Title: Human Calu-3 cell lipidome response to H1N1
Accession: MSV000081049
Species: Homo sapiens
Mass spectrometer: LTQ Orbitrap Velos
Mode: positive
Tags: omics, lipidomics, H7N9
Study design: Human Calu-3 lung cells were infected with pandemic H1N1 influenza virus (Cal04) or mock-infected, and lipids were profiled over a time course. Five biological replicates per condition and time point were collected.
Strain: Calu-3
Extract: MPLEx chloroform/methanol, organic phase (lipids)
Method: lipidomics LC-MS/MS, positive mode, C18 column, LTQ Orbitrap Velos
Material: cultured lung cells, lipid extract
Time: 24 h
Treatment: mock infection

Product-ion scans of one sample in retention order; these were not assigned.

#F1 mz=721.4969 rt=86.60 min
# major
184.019
# moderate
703.450 / 185.070 / 663.218 / 661.522 / 704.312
# minor
702.598 / 595.510 / 713.398 / 664.253 / 704.944 / 658.506 / 537.555 / 671.505 / 465.372 / 482.485 / 645.448 / 166.072 / 677.347 / 574.784 / 478.451 / 492.411 / 532.333 / 689.662 / 675.078 / 623.478 / 624.346 / 591.603

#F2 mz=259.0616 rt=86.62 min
# major
241.078 / 199.138
# moderate
156.966 / 217.066 / 213.236 / 189.134 / 242.057 / 218.103 / 231.264 / 175.164 / 165.086 / 159.048
# minor
185.057 / 202.090 / 137.054 / 183.006 / 214.951 / 240.163 / 173.114 / 196.037 / 216.081 / 149.141 / 139.112 / 199.953 / 224.167 / 179.036 / 244.198 / 141.171

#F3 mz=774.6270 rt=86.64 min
# major
184.017
# moderate
731.664
# minor
714.565 / 756.460 / 632.577 / 510.453 / 757.587 / 730.693 / 414.363 / 684.799 / 646.263 / 555.371 / 633.486 / 474.130 / 501.384 / 742.751

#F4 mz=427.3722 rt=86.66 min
# major
111.043 / 101.059 / 129.053
# moderate
312.919
# minor
109.100 / 139.110 / 207.963 / 95.085 / 224.974 / 300.949 / 223.090 / 121.027 / 185.114 / 123.115 / 147.063 / 203.124 / 367.211 / 121.099 / 106.896 / 181.082 / 324.319 / 206.965 / 166.817 / 320.968 / 382.896 / 187.860 / 409.340 / 330.665

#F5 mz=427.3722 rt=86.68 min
# major
269.162
# moderate
287.173 / 409.271 / 129.026
# minor
367.063 / 315.161 / 410.226 / 185.056 / 368.182 / 369.085 / 110.963 / 297.161

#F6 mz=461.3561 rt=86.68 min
# major
222.974 / 149.021
# moderate
179.025 / 223.975 / 137.999 / 459.183 / 224.975 / 123.115 / 109.100 / 207.962 / 97.100
# minor
403.230 / 161.998 / 95.084 / 161.129 / 197.033 / 310.287 / 135.115 / 266.984 / 401.246 / 295.113 / 291.894 / 92.034 / 324.289

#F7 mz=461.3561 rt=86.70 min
# major
403.106 / 443.249 / 401.217
# moderate
444.348 / 289.288 / 307.156 / 303.238 / 387.199 / 141.113 / 459.187 / 416.500 / 404.272 / 433.337
# minor
148.979 / 419.391 / 429.366 / 397.236 / 418.492 / 417.304 / 177.038 / 371.159 / 434.651 / 269.076 / 399.418 / 315.299 / 275.186 / 363.221 / 239.244

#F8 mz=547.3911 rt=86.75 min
# major
305.123 / 435.226 / 530.418
# moderate
529.471 / 323.187 / 487.321
# minor
417.067 / 488.275 / 489.248 / 538.829 / 193.090 / 504.249 / 379.262 / 477.450 / 528.550 / 494.419 / 511.270 / 209.170

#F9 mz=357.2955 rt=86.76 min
# major
115.038
# moderate
357.295 / 287.003 / 296.918
# minor
339.228 / 314.922 / 332.931 / 109.100 / 224.977 / 339.260 / 315.012 / 133.048 / 209.074 / 207.965 / 123.079 / 266.997 / 286.889 / 196.956 / 95.084 / 118.099 / 328.901 / 271.208 / 320.278 / 327.701 / 270.993

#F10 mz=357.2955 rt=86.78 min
# major
245.092 / 339.141
# moderate
115.036 / 133.046 / 297.024 / 227.134 / 340.178
# minor
315.216 / 313.074 / 311.218 / 301.285 / 283.315 / 113.131 / 275.004 / 299.026 / 321.205 / 293.243 / 257.094 / 265.283 / 209.106 / 279.239 / 250.983 / 272.954 / 325.269 / 329.118 / 269.138 / 347.732 / 328.186

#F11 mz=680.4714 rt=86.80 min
# major
662.487 / 663.508 / 624.561
# moderate
620.303 / 622.319 / 595.203 / 623.900 / 636.408 / 617.225 / 519.440 / 621.618 / 644.671 / 608.588
# minor
453.425 / 523.446 / 397.217 / 603.516 / 491.928 / 592.417 / 213.069 / 568.570 / 671.068 / 495.483 / 597.273 / 383.405 / 520.619 / 377.405 / 580.859

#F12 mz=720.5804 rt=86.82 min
# major
183.981
# moderate
703.479
# minor
702.435 / 701.744 / 685.546 / 579.464 / 635.086 / 677.532 / 661.576 / 660.524 / 662.435 / 684.238 / 482.386 / 638.494

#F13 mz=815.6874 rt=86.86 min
# major
184.061 / 797.756 / 798.623 / 755.610
# moderate
559.614 / 573.460 / 185.148 / 674.597 / 591.356 / 489.510 / 756.862 / 510.767 / 785.543 / 593.685
# minor
535.354 / 453.297 / 641.719 / 571.808 / 713.343 / 699.979 / 355.194 / 558.681 / 545.705 / 792.182 / 669.746 / 544.508 / 560.430 / 474.171

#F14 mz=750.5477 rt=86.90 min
# major
184.071
# moderate
185.075 / 400.992
# minor
398.991 / 399.992 / 186.075 / 387.285 / 361.269 / 316.900 / 124.998

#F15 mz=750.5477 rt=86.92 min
# major
732.311 / 184.027 / 390.275 / 707.608 / 364.394 / 691.754 / 733.188 / 692.807
# moderate
690.393 / 361.369 / 185.091 / 733.814 / 387.115 / 665.264 / 392.337 / 609.628 / 705.587 / 706.602 / 663.612 / 283.102 / 740.894 / 565.560 / 365.389
# minor
387.800 / 479.460 / 715.667 / 704.538 / 512.664

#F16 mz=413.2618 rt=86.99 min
# major
301.100
# moderate
395.310
# minor
396.260 / 353.022 / 355.149 / 394.323 / 255.208 / 325.192 / 371.093 / 313.177 / 195.111 / 269.242 / 209.131 / 354.086 / 385.264

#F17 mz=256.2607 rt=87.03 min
# major
238.138 / 239.161
# moderate
198.167 / 196.146 / 220.129 / 116.091
# minor
186.062 / 195.002 / 214.164 / 170.040 / 144.052 / 142.065 / 212.155 / 185.105 / 211.107 / 184.130 / 221.126 / 228.291 / 166.979 / 179.051 / 213.172 / 125.125 / 112.147 / 155.011 / 152.096 / 180.009

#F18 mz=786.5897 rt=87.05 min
# major
184.034
# moderate
768.203
# minor
768.941 / 728.694 / 726.656 / 769.825 / 743.062 / 727.680 / 522.600 / 741.544 / 750.735 / 754.245 / 210.167 / 743.893 / 530.499 / 550.433 / 694.400 / 502.484 / 753.000 / 674.811 / 498.332 / 285.196 / 707.880 / 771.463 / 701.427 / 570.286 / 658.638 / 509.104

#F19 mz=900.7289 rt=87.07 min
# major
184.003 / 601.577 / 883.865 / 882.708 / 841.664
# moderate
603.604 / 840.667 / 621.572 / 492.344 / 715.963 / 644.642 / 520.620 / 464.284 / 842.628 / 867.299 / 577.627 / 476.358
# minor
643.699 / 717.632 / 602.617 / 465.336 / 698.588 / 599.450 / 782.906 / 770.620 / 671.784 / 843.704 / 722.298

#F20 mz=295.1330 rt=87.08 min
# major
137.998 / 179.025 / 109.100 / 277.191 / 95.084 / 207.972 / 123.079 / 222.975 / 207.097 / 224.976
# moderate
137.095 / 121.100 / 123.115 / 277.133 / 237.106 / 116.966 / 277.231 / 107.084 / 149.130 / 225.040 / 180.913 / 193.030 / 206.971 / 161.998 / 237.055 / 135.115 / 111.079 / 237.020

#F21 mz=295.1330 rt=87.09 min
# major
277.182
# moderate
235.134 / 278.122 / 237.096 / 179.081 / 249.192
# minor
252.203 / 263.298 / 220.882 / 251.182 / 123.153 / 253.105 / 267.220 / 183.123 / 207.075 / 259.252 / 137.050 / 241.203 / 239.283 / 236.108 / 231.166 / 276.241 / 217.135 / 151.191 / 153.138 / 167.113 / 193.985 / 117.061

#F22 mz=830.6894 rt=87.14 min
# major
183.967
# minor
812.468 / 813.720 / 689.703 / 574.915 / 795.757

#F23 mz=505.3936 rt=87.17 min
# major
487.414
# moderate
445.172 / 488.431 / 496.801 / 446.028 / 447.260
# minor
473.473 / 497.533 / 463.505 / 179.087 / 365.142 / 448.298 / 443.353 / 322.778 / 461.431 / 444.125 / 400.840 / 431.197 / 417.415 / 370.433 / 455.658 / 424.281 / 346.971 / 459.953 / 299.105 / 485.665 / 489.391 / 469.491

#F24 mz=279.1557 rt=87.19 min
# major
261.152 / 205.074 / 218.981 / 233.062
# moderate
166.977 / 251.175 / 261.965 / 235.151 / 237.205 / 149.142 / 243.214 / 194.974 / 223.070 / 264.173
# minor
190.871 / 221.264 / 209.173 / 217.143 / 152.017 / 144.926 / 130.120 / 135.055 / 133.116 / 173.109 / 217.925 / 200.956 / 235.952 / 84.927

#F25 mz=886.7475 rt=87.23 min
# major
183.964
# moderate
868.584 / 869.544 / 826.568
# minor
840.606 / 185.033 / 813.733 / 829.062 / 878.267 / 609.848 / 857.197 / 594.620 / 520.200 / 827.337 / 701.937 / 791.091 / 841.240 / 865.487 / 848.359 / 307.382 / 782.369 / 854.749 / 847.486 / 543.396 / 506.249 / 745.722 / 504.276 / 837.219

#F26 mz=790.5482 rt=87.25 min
# major
184.071
# moderate
185.075
# minor
128.105 / 649.506 / 133.084 / 731.486 / 146.980 / 186.074 / 572.840 / 756.254 / 164.007 / 724.075

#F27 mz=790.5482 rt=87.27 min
# major
731.600 / 605.535
# moderate
772.713 / 184.103 / 649.552 / 730.469 / 773.649 / 591.445 / 747.550 / 663.564
# minor
698.363 / 716.891 / 555.401 / 709.582 / 491.489 / 464.479 / 534.686 / 506.271 / 645.015 / 576.577 / 482.469 / 186.094 / 374.111 / 445.412 / 744.265 / 371.227 / 733.919 / 732.687

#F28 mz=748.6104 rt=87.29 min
# major
184.016
# moderate
730.482 / 731.637 / 364.345 / 607.647 / 563.672 / 185.134
# minor
688.447 / 687.769 / 385.251 / 690.316 / 705.681 / 547.636 / 663.101 / 629.506 / 695.693 / 704.584 / 186.075 / 619.784 / 712.459 / 549.468 / 645.376 / 654.446 / 713.376 / 732.578 / 457.403 / 510.296 / 700.296

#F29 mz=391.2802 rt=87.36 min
# major
279.123 / 149.019
# moderate
113.102 / 261.038 / 167.009
# minor
373.312 / 331.158

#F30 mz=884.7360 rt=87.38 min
# major
184.015
# moderate
825.814
# minor
824.625 / 867.680 / 866.568 / 628.619 / 618.705 / 616.629 / 797.720 / 602.541 / 504.342 / 644.630 / 620.645 / 600.387 / 827.052 / 821.462 / 701.833 / 767.630

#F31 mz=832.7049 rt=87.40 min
# major
183.980
# minor
745.466 / 185.049 / 814.601 / 770.185 / 772.565 / 355.098 / 827.601 / 649.725 / 773.399 / 594.461 / 691.439

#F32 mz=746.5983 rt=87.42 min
# major
184.027
# moderate
605.678
# minor
547.370 / 703.454 / 729.588 / 728.799 / 184.984 / 688.009 / 686.638 / 727.813 / 685.634

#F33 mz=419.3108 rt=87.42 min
# major
149.021
# moderate
360.835 / 135.079 / 275.970
# minor
318.966 / 224.975 / 123.079 / 377.245 / 123.115 / 121.100 / 109.100 / 95.084 / 207.971 / 402.365 / 135.115 / 401.389 / 222.974 / 97.983 / 218.823 / 292.830

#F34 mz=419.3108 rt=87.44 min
# major
275.064 / 127.096
# moderate
293.128 / 401.295 / 359.118 / 402.216 / 148.975
# minor
361.148 / 85.097 / 375.144 / 321.220 / 360.335 / 378.305 / 358.151 / 307.145 / 377.202 / 279.048 / 391.388

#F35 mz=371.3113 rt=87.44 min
# major
195.034 / 111.043 / 129.053
# moderate
101.059 / 133.084 / 355.065 / 285.006 / 147.063 / 104.991 / 268.260 / 116.966 / 285.903
# minor
329.002 / 353.317 / 106.085 / 310.990 / 329.078 / 353.258 / 268.945 / 328.900 / 266.998 / 159.014 / 135.079 / 163.014 / 131.006 / 131.008

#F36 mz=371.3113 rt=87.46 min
# major
259.147
# moderate
241.109 / 355.104 / 147.052 / 129.024 / 353.257
# minor
354.304 / 311.066 / 289.110 / 313.161 / 111.040 / 335.311 / 329.114

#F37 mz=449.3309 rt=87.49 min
# major
179.025 / 266.983 / 224.975 / 137.999
# moderate
264.982 / 266.004 / 149.021 / 161.997 / 433.120 / 128.920 / 153.921 / 287.821 / 321.059 / 290.280

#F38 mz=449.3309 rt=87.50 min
# major
431.329
# moderate
389.198 / 391.130 / 432.502 / 413.227
# minor
390.213 / 405.374 / 179.052 / 349.282 / 440.013 / 142.035 / 361.308 / 289.733 / 281.203 / 353.131 / 239.093 / 372.037 / 433.247 / 317.026 / 383.139 / 162.051 / 291.225 / 355.949 / 309.220 / 408.471 / 301.688 / 377.311 / 279.334

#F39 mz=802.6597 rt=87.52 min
# major
183.998
# moderate
784.662
# minor
742.482 / 743.623 / 744.861 / 785.488 / 759.568 / 758.301 / 766.942 / 546.696 / 644.679 / 545.587 / 617.447 / 707.155 / 518.026 / 561.460 / 498.377 / 547.405

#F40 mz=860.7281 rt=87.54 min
# major
183.990
# moderate
842.764 / 800.742 / 185.041 / 675.632 / 801.914 / 843.719 / 817.466
# minor
802.847 / 835.916 / 186.065 / 578.387 / 591.186 / 653.797 / 821.635 / 776.619 / 773.742 / 597.675 / 453.373 / 604.537 / 576.288 / 344.423 / 677.965 / 561.438 / 692.533 / 587.609 / 480.075 / 834.355

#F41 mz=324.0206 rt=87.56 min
# major
264.000
# moderate
264.977 / 306.355 / 305.369
# minor
307.195 / 278.192 / 296.138 / 266.263 / 282.157 / 292.151 / 281.258 / 277.140 / 313.868 / 279.214 / 138.111 / 181.117 / 109.106 / 197.120 / 125.110 / 211.812 / 164.175

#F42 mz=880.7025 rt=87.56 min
# major
184.071 / 821.628 / 146.980
# moderate
675.655 / 697.637
# minor
880.709 / 124.998

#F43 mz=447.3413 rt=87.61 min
# major
289.095 / 141.095 / 307.159
# moderate
429.410 / 388.998 / 387.164
# minor
430.376 / 411.470 / 363.160 / 402.454 / 419.348 / 275.210 / 390.469

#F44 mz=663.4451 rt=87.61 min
# major
495.260 / 551.321
# moderate
607.383 / 439.198

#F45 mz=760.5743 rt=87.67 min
# major
183.999
# moderate
742.668
# minor
547.377 / 743.640 / 505.173 / 619.686 / 702.974 / 702.053 / 700.354 / 281.046

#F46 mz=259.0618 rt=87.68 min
# major
241.186 / 217.098
# moderate
242.218 / 199.112 / 231.195 / 201.177 / 147.104 / 240.254
# minor
175.122 / 185.124 / 227.287 / 90.103 / 213.255 / 156.967 / 149.174 / 177.198 / 189.179 / 163.023 / 173.091 / 194.132 / 198.054 / 226.039 / 224.240 / 230.253 / 215.275 / 203.118 / 135.131 / 174.119

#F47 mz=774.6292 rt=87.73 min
# major
183.990
# moderate
731.507
# minor
756.724 / 185.013 / 757.780 / 524.604 / 746.522 / 633.549 / 489.311 / 587.516 / 591.711 / 504.262 / 496.682 / 738.645 / 580.437 / 742.521 / 534.866 / 743.370 / 713.623 / 421.343 / 186.023 / 745.403

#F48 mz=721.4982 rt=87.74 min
# major
184.071
# moderate
185.074 / 133.084
# minor
291.228 / 247.202 / 186.076 / 165.089 / 177.110 / 121.063

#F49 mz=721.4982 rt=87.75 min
# major
705.466
# moderate
183.994 / 704.303
# minor
661.713 / 679.491 / 662.479 / 678.197 / 664.350 / 177.229 / 364.359 / 185.101 / 335.356 / 579.416 / 291.146 / 690.374 / 508.533 / 706.354 / 362.200 / 659.417 / 397.320 / 537.591 / 663.543 / 599.395 / 687.406 / 634.676 / 617.564

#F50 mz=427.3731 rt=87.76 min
# major
111.043 / 129.053 / 101.059
# minor
312.919 / 147.063 / 269.207 / 185.115 / 300.948 / 203.124 / 234.109 / 295.151 / 301.137 / 223.093 / 123.040 / 324.320 / 339.171 / 109.100 / 367.175 / 281.132 / 139.110 / 195.096 / 237.103 / 235.124 / 104.991 / 281.907 / 380.298 / 137.106 / 242.851

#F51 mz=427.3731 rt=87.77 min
# major
269.149
# moderate
287.158 / 409.262 / 367.041 / 129.009
# minor
410.294 / 315.281 / 185.108 / 110.984 / 369.226 / 297.189
